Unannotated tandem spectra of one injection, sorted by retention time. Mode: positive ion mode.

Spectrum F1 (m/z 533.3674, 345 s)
"mass","Relative"
"123.042","86"
"179.062","127"
"195.122","118"
"239.021","95"
"263.080","95"
"280.146","111"
"303.044","153"
"308.056","95"
"343.220","200"
"347.238","143"
"369.207","105"
"374.237","89"
"415.200","92"
"416.254","108"
"421.163","105"
"531.241","89"
"531.372","185"
"533.364","999"

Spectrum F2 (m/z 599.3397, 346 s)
"mass","Relative"
"155.054","68"
"215.061","118"
"229.070","80"
"265.165","82"
"291.171","82"
"300.091","68"
"364.780","78"
"392.231","82"
"394.064","71"
"486.302","82"
"519.025","78"
"524.765","80"
"555.345","141"
"565.343","75"
"581.327","75"
"593.698","71"
"597.338","99"
"599.342","999"

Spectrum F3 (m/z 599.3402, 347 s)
"mass","Relative"
"89.058","62"
"149.077","73"
"260.095","71"
"284.126","64"
"299.071","78"
"311.136","51"
"326.189","51"
"371.214","129"
"405.274","67"
"425.213","67"
"485.308","78"
"486.313","51"
"517.338","55"
"555.349","162"
"575.193","53"
"586.663","53"
"597.368","53"
"599.343","999"

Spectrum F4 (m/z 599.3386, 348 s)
"mass","Relative"
"154.093","61"
"161.097","85"
"175.114","63"
"209.101","81"
"305.224","74"
"325.912","70"
"369.155","88"
"405.209","67"
"405.750","67"
"451.189","63"
"469.135","70"
"485.318","108"
"487.317","61"
"555.735","72"
"561.293","63"
"596.302","99"
"596.352","90"
"599.338","999"

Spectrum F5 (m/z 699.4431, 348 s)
"mass","Relative"
"134.997","101"
"151.090","91"
"189.125","88"
"208.106","88"
"237.051","98"
"269.157","118"
"285.109","125"
"303.114","95"
"325.185","88"
"449.955","91"
"482.725","91"
"550.830","115"
"637.322","108"
"638.727","95"
"644.007","108"
"654.285","95"
"697.406","142"
"699.439","999"

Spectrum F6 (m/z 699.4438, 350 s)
"mass","Relative"
"169.129","104"
"221.116","75"
"227.175","91"
"245.146","93"
"251.199","75"
"305.173","73"
"355.229","93"
"415.961","75"
"430.311","70"
"511.311","83"
"513.049","70"
"615.061","75"
"644.006","138"
"657.348","73"
"681.442","91"
"697.370","239"
"697.420","319"
"699.444","999"

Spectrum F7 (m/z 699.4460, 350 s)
"mass","Relative"
"165.087","79"
"227.060","86"
"229.121","92"
"335.190","145"
"363.022","89"
"455.990","92"
"495.331","79"
"512.338","99"
"551.338","86"
"557.604","115"
"566.767","96"
"587.091","86"
"643.994","181"
"650.737","79"
"695.713","89"
"696.374","122"
"697.444","277"
"699.446","999"

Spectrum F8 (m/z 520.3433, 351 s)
"mass","Relative"
"147.115","84"
"154.994","99"
"184.074","427"
"190.100","108"
"204.909","102"
"333.275","80"
"347.153","80"
"354.855","102"
"371.667","90"
"432.150","127"
"433.193","145"
"435.222","87"
"474.418","93"
"502.327","93"
"504.351","102"
"517.242","84"
"518.287","90"
"520.344","999"

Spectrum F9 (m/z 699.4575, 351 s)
"mass","Relative"
"85.103","543"
"139.118","543"
"163.077","543"
"217.090","999"
"254.182","526"
"263.122","456"
"267.168","456"
"292.037","473"
"425.083","473"
"449.879","456"
"498.215","842"
"578.316","649"
"588.245","526"
"626.091","456"
"680.428","491"
"681.449","456"
"696.427","473"
"697.401","543"

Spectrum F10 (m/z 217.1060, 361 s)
"mass","Relative"
"125.102","89"
"134.883","68"
"139.075","56"
"151.974","74"
"160.025","53"
"181.006","103"
"187.062","71"
"198.036","59"
"207.115","89"
"217.105","999"

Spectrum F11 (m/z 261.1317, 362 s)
"mass","Relative"
"203.071","82"
"221.164","71"
"255.130","88"
"261.131","999"

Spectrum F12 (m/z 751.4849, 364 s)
"mass","Relative"
"97.101","59"
"133.084","64"
"232.921","57"
"329.211","61"
"341.217","80"
"347.246","57"
"406.013","64"
"406.231","55"
"478.987","61"
"503.946","55"
"522.706","68"
"541.666","75"
"574.076","57"
"631.041","57"
"683.972","57"
"747.464","55"
"749.454","68"
"751.486","999"

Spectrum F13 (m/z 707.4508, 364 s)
"mass","Relative"
"228.124","101"
"270.191","62"
"291.157","67"
"351.251","67"
"373.421","79"
"389.230","65"
"409.254","62"
"410.967","73"
"448.971","70"
"481.561","79"
"493.256","87"
"518.728","76"
"566.183","73"
"584.593","95"
"644.023","182"
"645.010","118"
"662.423","65"
"707.455","999"

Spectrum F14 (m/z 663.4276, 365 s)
"mass","Relative"
"98.019","56"
"110.101","56"
"177.081","50"
"223.117","88"
"249.019","52"
"295.150","62"
"465.299","60"
"470.263","80"
"475.340","107"
"479.198","58"
"497.696","56"
"606.818","58"
"625.272","60"
"643.444","52"
"646.449","70"
"661.382","90"
"661.470","76"
"663.433","999"

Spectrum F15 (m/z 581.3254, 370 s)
"mass","Relative"
"99.114","80"
"107.083","101"
"151.075","80"
"163.033","83"
"191.084","120"
"274.161","98"
"319.980","83"
"336.873","105"
"341.684","92"
"365.149","92"
"393.226","314"
"419.269","101"
"440.737","92"
"481.395","92"
"550.235","80"
"578.384","89"
"579.407","86"
"581.333","999"

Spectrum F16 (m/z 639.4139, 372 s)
"mass","Relative"
"149.097","78"
"283.193","95"
"319.105","89"
"360.102","84"
"365.253","89"
"367.161","167"
"387.942","81"
"440.149","84"
"450.314","81"
"451.322","134"
"486.277","81"
"528.063","81"
"529.297","87"
"569.914","100"
"597.366","98"
"607.387","84"
"637.386","195"
"639.405","999"

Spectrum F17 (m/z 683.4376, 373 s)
"mass","Relative"
"121.101","98"
"123.077","52"
"217.005","61"
"253.145","76"
"299.190","54"
"305.247","57"
"369.288","74"
"429.212","63"
"455.359","72"
"495.557","57"
"501.224","76"
"609.679","54"
"627.619","59"
"635.030","74"
"681.288","78"
"681.371","61"
"681.459","96"
"683.428","999"

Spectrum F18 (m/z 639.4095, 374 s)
"mass","Relative"
"167.178","49"
"184.073","40"
"272.925","38"
"337.176","36"
"370.253","44"
"409.310","47"
"454.331","49"
"467.310","50"
"471.152","36"
"513.268","55"
"528.312","41"
"537.258","41"
"553.291","72"
"611.409","49"
"627.108","38"
"635.896","37"
"637.383","40"
"639.407","999"

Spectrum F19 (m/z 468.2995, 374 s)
"mass","Relative"
"89.060","141"
"121.101","83"
"165.033","101"
"173.102","89"
"187.056","101"
"188.082","107"
"206.151","69"
"227.061","69"
"228.104","83"
"319.003","78"
"355.232","83"
"373.215","89"
"398.242","109"
"425.134","101"
"425.191","86"
"458.688","75"
"461.243","95"
"468.298","999"

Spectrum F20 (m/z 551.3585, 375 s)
"mass","Relative"
"79.050","47"
"133.075","38"
"136.936","40"
"192.962","34"
"195.129","36"
"227.178","50"
"285.152","33"
"301.279","40"
"309.194","49"
"363.265","37"
"378.200","41"
"413.975","33"
"464.248","34"
"480.245","40"
"519.004","34"
"527.820","37"
"548.348","49"
"551.358","999"

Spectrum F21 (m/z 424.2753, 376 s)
"mass","Relative"
"133.084","154"
"142.090","72"
"188.085","69"
"213.113","63"
"214.016","69"
"232.136","69"
"235.200","72"
"275.044","94"
"358.435","66"
"385.073","74"
"387.110","63"
"394.661","63"
"399.915","63"
"421.268","88"
"421.768","105"
"422.258","91"
"422.428","94"
"424.272","999"

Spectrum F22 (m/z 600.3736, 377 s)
"mass","Relative"
"133.092","96"
"171.117","89"
"177.105","104"
"283.256","57"
"302.113","62"
"316.721","77"
"329.206","53"
"396.698","55"
"441.346","55"
"486.352","62"
"528.492","68"
"548.165","60"
"556.059","55"
"556.343","60"
"589.394","57"
"589.876","57"
"597.888","55"
"600.376","999"

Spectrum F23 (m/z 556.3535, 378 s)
"mass","Relative"
"113.131","61"
"133.084","66"
"146.094","36"
"155.099","35"
"173.083","37"
"173.110","46"
"177.108","86"
"177.167","42"
"210.129","43"
"232.129","60"
"257.149","37"
"277.063","39"
"338.189","35"
"371.232","51"
"378.222","40"
"545.358","36"
"553.341","96"
"556.349","999"

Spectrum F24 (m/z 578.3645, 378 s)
"mass","Relative"
"89.057","99"
"133.085","51"
"179.121","47"
"265.103","44"
"272.201","67"
"338.236","80"
"438.990","45"
"529.788","44"
"561.380","56"
"567.890","48"
"568.026","57"
"575.267","47"
"575.364","105"
"575.413","328"
"575.858","67"
"576.383","108"
"576.421","145"
"578.365","999"

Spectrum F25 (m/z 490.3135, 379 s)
"mass","Relative"
"85.102","17"
"89.058","43"
"133.085","80"
"166.088","17"
"169.194","14"
"177.112","49"
"188.103","25"
"210.116","17"
"221.139","37"
"272.195","17"
"395.229","38"
"479.324","29"
"487.306","67"
"487.358","56"
"487.803","95"
"488.317","29"
"488.363","35"
"490.311","999"

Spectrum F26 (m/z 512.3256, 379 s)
"mass","Relative"
"81.070","21"
"89.057","45"
"111.072","21"
"124.080","20"
"133.085","54"
"177.114","33"
"199.099","20"
"200.128","20"
"221.138","43"
"254.143","31"
"327.204","54"
"333.184","38"
"457.322","22"
"509.317","54"
"509.817","24"
"509.847","32"
"510.339","25"
"512.324","999"

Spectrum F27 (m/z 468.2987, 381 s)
"mass","Relative"
"85.100","21"
"89.061","88"
"99.114","21"
"102.068","31"
"133.083","86"
"169.193","18"
"177.113","70"
"199.127","31"
"207.050","18"
"210.121","21"
"221.138","38"
"283.178","52"
"373.211","30"
"451.360","17"
"465.295","68"
"465.793","47"
"466.295","24"
"468.299","999"

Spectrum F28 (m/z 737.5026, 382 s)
"mass","Relative"
"89.057","6"
"737.502","999"

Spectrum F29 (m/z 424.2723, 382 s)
"mass","Relative"
"89.058","99"
"124.079","28"
"133.085","55"
"135.092","16"
"177.109","46"
"187.061","17"
"199.125","22"
"221.140","27"
"239.146","43"
"243.144","23"
"289.159","21"
"339.218","17"
"340.202","27"
"377.241","20"
"415.306","18"
"421.764","28"
"422.267","23"
"424.272","999"

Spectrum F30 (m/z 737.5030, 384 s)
"mass","Relative"
"737.503","999"
"737.589","12"

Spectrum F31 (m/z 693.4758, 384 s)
"mass","Relative"
"693.475","999"

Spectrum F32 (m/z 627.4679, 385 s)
"mass","Relative"
"85.099","103"
"87.047","82"
"89.058","530"
"113.129","95"
"133.085","635"
"169.192","110"
"177.114","497"
"213.223","147"
"221.137","340"
"222.140","90"
"257.250","115"
"265.166","198"
"283.176","78"
"301.274","171"
"459.277","173"
"561.388","78"
"624.036","282"
"627.461","999"

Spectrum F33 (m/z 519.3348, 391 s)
"mass","Relative"
"149.014","14"
"170.992","15"
"195.125","20"
"199.134","24"
"218.049","15"
"233.073","15"
"335.188","20"
"337.214","14"
"377.705","15"
"417.231","15"
"418.241","23"
"498.028","19"
"515.252","17"
"516.820","34"
"517.275","32"
"517.371","999"
"517.767","18"
"519.333","331"

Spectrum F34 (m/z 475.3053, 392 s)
"mass","Relative"
"87.044","12"
"89.059","26"
"133.092","30"
"211.211","13"
"243.166","20"
"263.145","15"
"373.212","19"
"374.184","12"
"446.259","15"
"455.291","12"
"470.075","16"
"470.322","13"
"470.712","15"
"472.296","27"
"472.803","18"
"472.964","13"
"473.345","999"
"475.308","151"

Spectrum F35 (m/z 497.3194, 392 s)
"mass","Relative"
"89.075","59"
"113.131","57"
"133.084","223"
"199.119","46"
"232.138","48"
"254.143","46"
"319.134","38"
"350.984","38"
"405.211","64"
"407.246","51"
"409.054","56"
"422.719","45"
"439.201","48"
"494.307","111"
"494.822","124"
"495.298","54"
"495.384","60"
"497.318","999"

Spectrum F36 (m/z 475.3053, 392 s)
"mass","Relative"
"89.059","55"
"133.086","22"
"166.091","42"
"199.129","33"
"210.122","48"
"232.131","18"
"240.113","20"
"269.079","24"
"291.161","25"
"312.117","18"
"380.720","18"
"418.985","18"
"429.887","26"
"438.291","23"
"472.295","27"
"472.805","31"
"473.342","999"
"475.307","615"

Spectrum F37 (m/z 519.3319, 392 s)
"mass","Relative"
"125.095","26"
"133.087","24"
"134.091","34"
"210.116","43"
"276.152","25"
"320.028","25"
"379.220","29"
"387.257","27"
"391.002","27"
"417.230","27"
"436.967","39"
"448.031","32"
"455.757","34"
"479.215","26"
"482.359","37"
"517.309","71"
"517.374","999"
"519.334","643"

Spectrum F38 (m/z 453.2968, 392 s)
"mass","Relative"
"82.072","44"
"89.059","54"
"131.069","35"
"133.084","33"
"193.087","38"
"221.137","48"
"260.078","36"
"267.217","35"
"301.149","39"
"301.215","35"
"340.207","33"
"351.191","39"
"360.819","53"
"438.235","39"
"450.789","114"
"451.292","62"
"451.362","59"
"453.291","999"

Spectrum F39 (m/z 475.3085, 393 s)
"mass","Relative"
"89.058","68"
"97.095","28"
"177.128","44"
"184.883","33"
"188.101","30"
"214.972","34"
"283.171","30"
"323.224","29"
"365.294","34"
"373.211","52"
"385.233","29"
"455.006","33"
"456.054","30"
"472.304","34"
"472.805","34"
"473.341","703"
"473.394","31"
"475.307","999"

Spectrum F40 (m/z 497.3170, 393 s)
"mass","Relative"
"81.069","45"
"131.071","58"
"147.086","72"
"155.100","57"
"157.088","50"
"166.093","67"
"177.108","45"
"251.079","45"
"264.079","45"
"395.737","48"
"396.219","46"
"420.285","58"
"441.322","43"
"453.792","43"
"494.315","57"
"495.300","84"
"495.341","67"
"497.320","999"

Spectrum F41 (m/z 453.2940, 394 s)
"mass","Relative"
"89.062","94"
"133.085","19"
"144.076","31"
"155.105","18"
"177.113","34"
"201.127","20"
"210.114","48"
"283.693","17"
"291.199","16"
"293.259","19"
"307.005","19"
"351.192","42"
"351.725","21"
"362.224","36"
"407.352","24"
"450.796","31"
"451.316","27"
"453.292","999"

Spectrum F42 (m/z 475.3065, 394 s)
"mass","Relative"
"87.043","39"
"144.077","39"
"147.102","36"
"177.111","69"
"226.003","47"
"233.136","35"
"349.311","35"
"359.678","41"
"373.710","75"
"379.025","44"
"380.201","37"
"384.228","41"
"408.195","35"
"438.984","40"
"441.260","44"
"472.303","129"
"473.348","423"
"475.306","999"

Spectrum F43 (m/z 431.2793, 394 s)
"mass","Relative"
"89.059","45"
"133.085","78"
"135.001","45"
"147.098","58"
"164.099","46"
"166.091","58"
"199.124","50"
"211.064","46"
"225.022","43"
"279.021","63"
"340.213","52"
"349.015","84"
"389.158","54"
"403.295","45"
"409.671","48"
"429.014","65"
"429.323","487"
"431.280","999"

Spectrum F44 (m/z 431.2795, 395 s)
"mass","Relative"
"89.061","45"
"133.085","36"
"177.114","82"
"210.105","32"
"222.077","39"
"228.132","32"
"282.888","34"
"315.158","30"
"337.173","43"
"355.337","31"
"408.687","32"
"414.237","31"
"423.756","42"
"428.773","49"
"429.276","87"
"429.318","400"
"429.764","35"
"431.280","999"

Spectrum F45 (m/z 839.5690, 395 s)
"mass","Relative"
"87.044","16"
"109.022","18"
"184.074","20"
"211.112","15"
"309.207","17"
"360.704","15"
"428.211","20"
"429.333","16"
"449.293","23"
"451.782","22"
"579.464","18"
"658.375","23"
"707.507","15"
"733.353","15"
"817.844","16"
"835.646","19"
"837.592","25"
"839.571","999"

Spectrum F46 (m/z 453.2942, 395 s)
"mass","Relative"
"89.061","175"
"124.113","73"
"155.099","106"
"173.029","43"
"182.924","43"
"236.153","59"
"238.062","57"
"257.183","47"
"318.156","61"
"351.193","47"
"351.707","47"
"365.255","57"
"413.168","45"
"421.017","57"
"450.736","51"
"450.774","57"
"451.282","69"
"453.294","999"

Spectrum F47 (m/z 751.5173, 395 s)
"mass","Relative"
"169.099","8"
"237.096","8"
"351.209","8"
"367.058","8"
"405.281","9"
"453.531","9"
"507.341","8"
"511.301","7"
"548.321","11"
"574.408","9"
"622.037","7"
"719.402","7"
"739.023","9"
"741.862","8"
"748.456","7"
"749.172","9"
"749.411","12"
"751.519","999"

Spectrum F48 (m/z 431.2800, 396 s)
"mass","Relative"
"89.048","40"
"90.063","49"
"155.098","58"
"188.151","40"
"199.122","52"
"221.133","40"
"276.162","62"
"292.110","40"
"310.242","40"
"320.178","40"
"371.225","36"
"384.281","38"
"395.290","36"
"399.199","40"
"428.758","36"
"429.276","135"
"429.316","331"
"431.280","999"

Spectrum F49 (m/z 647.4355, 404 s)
"mass","Relative"
"99.047","65"
"125.094","59"
"144.074","69"
"185.000","55"
"243.091","59"
"386.961","98"
"394.905","53"
"442.341","55"
"498.317","57"
"503.272","59"
"571.299","61"
"609.390","61"
"641.178","53"
"643.920","108"
"644.016","108"
"644.383","65"
"645.396","63"
"647.435","999"

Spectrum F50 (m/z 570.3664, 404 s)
"mass","Relative"
"89.059","61"
"121.100","53"
"123.076","49"
"133.087","97"
"177.109","63"
"206.197","61"
"207.001","57"
"274.005","59"
"315.300","78"
"333.173","61"
"371.236","66"
"392.732","70"
"397.728","53"
"403.210","68"
"463.272","57"
"512.814","63"
"567.888","55"
"570.366","999"

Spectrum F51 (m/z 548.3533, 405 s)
"mass","Relative"
"97.099","82"
"168.109","94"
"177.116","60"
"221.136","70"
"265.079","65"
"285.101","80"
"290.219","70"
"301.181","65"
"357.169","63"
"377.984","73"
"496.066","65"
"510.320","63"
"531.076","68"
"545.348","87"
"545.407","566"
"546.352","104"
"546.418","220"
"548.358","999"

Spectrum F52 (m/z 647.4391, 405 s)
"mass","Relative"
"83.088","56"
"184.073","140"
"190.124","63"
"232.130","59"
"312.928","52"
"317.060","63"
"359.995","63"
"421.358","72"
"443.227","63"
"481.268","54"
"532.240","54"
"613.356","63"
"622.878","97"
"644.007","99"
"644.407","59"
"645.388","92"
"645.442","108"
"647.437","999"

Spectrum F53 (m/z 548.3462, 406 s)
"mass","Relative"
"85.052","137"
"89.057","109"
"131.074","166"
"133.087","274"
"161.067","142"
"174.017","109"
"199.124","137"
"210.114","166"
"279.149","170"
"307.173","109"
"309.186","114"
"350.992","133"
"451.490","109"
"509.727","128"
"521.816","123"
"545.331","241"
"545.404","999"
"546.411","663"

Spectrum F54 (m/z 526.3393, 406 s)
"mass","Relative"
"95.085","44"
"117.082","51"
"167.108","37"
"169.106","37"
"217.117","37"
"230.116","43"
"238.155","37"
"239.151","40"
"267.126","37"
"271.260","61"
"327.229","64"
"358.254","46"
"381.161","44"
"417.230","40"
"421.200","60"
"524.210","39"
"524.383","49"
"526.342","999"

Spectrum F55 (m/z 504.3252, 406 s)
"mass","Relative"
"89.057","81"
"133.088","102"
"155.098","94"
"195.006","60"
"201.050","94"
"301.234","68"
"323.105","73"
"344.166","97"
"347.176","68"
"351.200","78"
"433.263","81"
"457.326","110"
"481.240","63"
"501.373","399"
"501.820","68"
"502.377","391"
"502.768","68"
"504.328","999"

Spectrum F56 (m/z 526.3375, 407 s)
"mass","Relative"
"89.060","109"
"133.087","213"
"166.091","55"
"188.101","58"
"213.045","66"
"221.150","62"
"223.135","53"
"232.129","88"
"283.178","68"
"294.270","58"
"381.211","55"
"424.238","58"
"483.314","56"
"509.410","160"
"523.334","109"
"524.360","105"
"524.657","105"
"526.338","999"

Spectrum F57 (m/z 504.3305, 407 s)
"mass","Relative"
"133.084","107"
"141.048","61"
"144.082","57"
"177.111","78"
"181.064","53"
"195.129","72"
"203.045","55"
"261.147","59"
"329.014","89"
"345.995","72"
"469.287","55"
"501.298","67"
"501.341","101"
"501.378","375"
"501.831","61"
"502.347","76"
"502.382","295"
"504.330","999"

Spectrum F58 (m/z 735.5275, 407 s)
"mass","Relative"
"170.995","67"
"317.197","76"
"331.109","73"
"335.111","82"
"462.208","67"
"556.453","73"
"563.164","70"
"585.406","79"
"603.535","73"
"697.402","67"
"726.350","73"
"731.995","85"
"732.453","155"
"732.557","91"
"733.180","76"
"733.458","91"
"733.508","91"
"735.519","999"

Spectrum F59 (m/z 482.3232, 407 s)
"mass","Relative"
"89.060","854"
"107.082","509"
"133.086","818"
"156.952","618"
"195.025","545"
"257.225","600"
"284.174","472"
"293.321","745"
"302.828","581"
"310.193","545"
"322.680","491"
"355.232","527"
"407.045","581"
"465.379","999"
"467.202","509"
"479.309","509"
"479.811","763"
"480.332","509"

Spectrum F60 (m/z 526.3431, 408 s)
"mass","Relative"
"87.044","33"
"89.057","31"
"99.042","36"
"123.048","36"
"133.083","43"
"146.166","39"
"197.077","44"
"207.189","38"
"246.202","35"
"266.082","42"
"268.208","49"
"327.198","44"
"372.216","32"
"431.341","43"
"480.233","42"
"509.392","49"
"524.838","33"
"526.338","999"

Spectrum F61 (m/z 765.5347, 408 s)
"mass","Relative"
"193.034","42"
"240.164","73"
"283.016","61"
"284.024","42"
"287.733","61"
"288.905","42"
"313.059","50"
"331.261","57"
"414.254","44"
"432.122","69"
"478.864","48"
"517.007","48"
"634.369","52"
"711.405","44"
"761.944","73"
"762.453","46"
"763.410","48"
"765.539","999"

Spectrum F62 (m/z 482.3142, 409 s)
"mass","Relative"
"133.086","174"
"141.052","69"
"166.091","87"
"186.137","90"
"223.066","103"
"225.042","97"
"227.020","113"
"255.221","79"
"265.168","71"
"299.064","82"
"343.165","74"
"371.103","105"
"465.371","100"
"466.395","87"
"479.318","76"
"479.798","76"
"480.312","97"
"482.315","999"

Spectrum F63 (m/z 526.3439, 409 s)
"mass","Relative"
"89.057","90"
"118.095","59"
"127.149","40"
"133.084","56"
"144.077","43"
"191.155","84"
"191.186","68"
"199.132","41"
"259.056","40"
"313.916","45"
"339.302","86"
"344.141","61"
"417.241","101"
"421.273","41"
"482.583","43"
"523.370","45"
"524.327","47"
"526.336","999"

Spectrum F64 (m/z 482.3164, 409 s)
"mass","Relative"
"83.089","30"
"87.045","40"
"89.058","52"
"113.131","55"
"133.087","87"
"155.101","28"
"168.057","28"
"177.118","44"
"223.068","65"
"224.065","50"
"271.131","34"
"339.156","33"
"373.733","42"
"424.919","32"
"451.443","30"
"479.303","43"
"480.333","28"
"482.316","999"

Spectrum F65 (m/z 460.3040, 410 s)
"mass","Relative"
"86.106","39"
"89.059","85"
"133.085","265"
"154.054","45"
"169.196","58"
"207.053","40"
"225.042","80"
"227.130","42"
"266.952","43"
"271.130","61"
"297.085","142"
"299.064","95"
"377.214","68"
"457.342","134"
"457.792","77"
"458.274","42"
"458.348","69"
"460.302","999"

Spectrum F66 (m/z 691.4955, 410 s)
"mass","Relative"
"80.943","57"
"177.109","61"
"203.054","67"
"223.966","49"
"243.156","47"
"245.044","45"
"245.139","47"
"259.081","55"
"273.149","53"
"328.665","61"
"354.314","51"
"631.400","49"
"667.002","55"
"687.942","69"
"688.427","61"
"689.425","65"
"689.462","151"
"691.491","999"

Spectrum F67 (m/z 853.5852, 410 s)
"mass","Relative"
"164.119","38"
"247.032","39"
"359.173","39"
"406.835","71"
"425.259","36"
"504.071","42"
"508.000","41"
"573.075","36"
"578.290","42"
"600.869","44"
"616.339","39"
"616.410","36"
"711.422","38"
"747.078","36"
"780.978","41"
"791.308","36"
"849.653","38"
"853.588","999"

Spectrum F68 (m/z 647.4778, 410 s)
"mass","Relative"
"85.063","40"
"114.132","50"
"127.148","65"
"137.129","42"
"157.083","38"
"184.067","80"
"287.037","43"
"299.118","38"
"490.204","52"
"523.055","40"
"557.087","45"
"643.916","210"
"644.008","115"
"644.265","52"
"644.420","158"
"645.403","58"
"645.450","125"
"647.470","999"

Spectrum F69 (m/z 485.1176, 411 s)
"mass","Relative"
"83.092","61"
"99.986","50"
"111.113","52"
"159.118","54"
"161.099","61"
"173.116","52"
"181.082","52"
"231.085","52"
"313.272","109"
"321.248","61"
"340.068","70"
"353.216","82"
"447.241","59"
"472.280","67"
"482.316","999"
"482.813","408"
"483.319","434"
"485.115","274"

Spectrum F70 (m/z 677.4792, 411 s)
"mass","Relative"
"168.108","52"
"305.178","49"
"307.159","49"
"353.106","49"
"356.982","78"
"553.244","45"
"577.284","52"
"592.654","49"
"602.371","60"
"624.384","45"
"629.392","73"
"631.449","62"
"639.496","49"
"643.919","52"
"644.433","65"
"664.477","50"
"675.424","88"
"677.476","999"

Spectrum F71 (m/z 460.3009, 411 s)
"mass","Relative"
"81.037","26"
"87.079","46"
"89.057","52"
"133.090","45"
"177.114","47"
"221.139","37"
"223.067","49"
"225.044","71"
"314.675","25"
"321.116","26"
"351.193","38"
"362.737","54"
"445.132","29"
"457.314","84"
"457.348","152"
"457.795","68"
"458.352","123"
"460.301","999"

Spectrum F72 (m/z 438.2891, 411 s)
"mass","Relative"
"84.040","52"
"111.118","68"
"133.085","118"
"151.097","90"
"174.073","57"
"175.065","68"
"175.094","64"
"177.115","71"
"314.175","52"
"325.002","57"
"336.709","52"
"340.207","80"
"365.158","52"
"368.146","54"
"408.070","78"
"411.191","52"
"435.780","66"
"438.290","999"

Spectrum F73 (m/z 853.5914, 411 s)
"mass","Relative"
"119.082","20"
"125.095","31"
"207.011","23"
"213.122","22"
"314.978","19"
"319.057","30"
"327.155","26"
"380.465","24"
"456.252","20"
"504.888","23"
"524.320","20"
"526.348","32"
"779.483","23"
"797.519","35"
"849.497","29"
"850.528","33"
"851.568","24"
"853.584","999"

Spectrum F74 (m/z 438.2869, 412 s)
"mass","Relative"
"89.061","70"
"102.066","26"
"127.149","22"
"131.061","23"
"133.088","60"
"175.090","29"
"177.109","23"
"199.121","22"
"200.129","28"
"232.126","36"
"336.238","28"
"340.214","35"
"340.711","27"
"349.219","22"
"373.228","31"
"421.219","21"
"428.348","28"
"438.289","999"
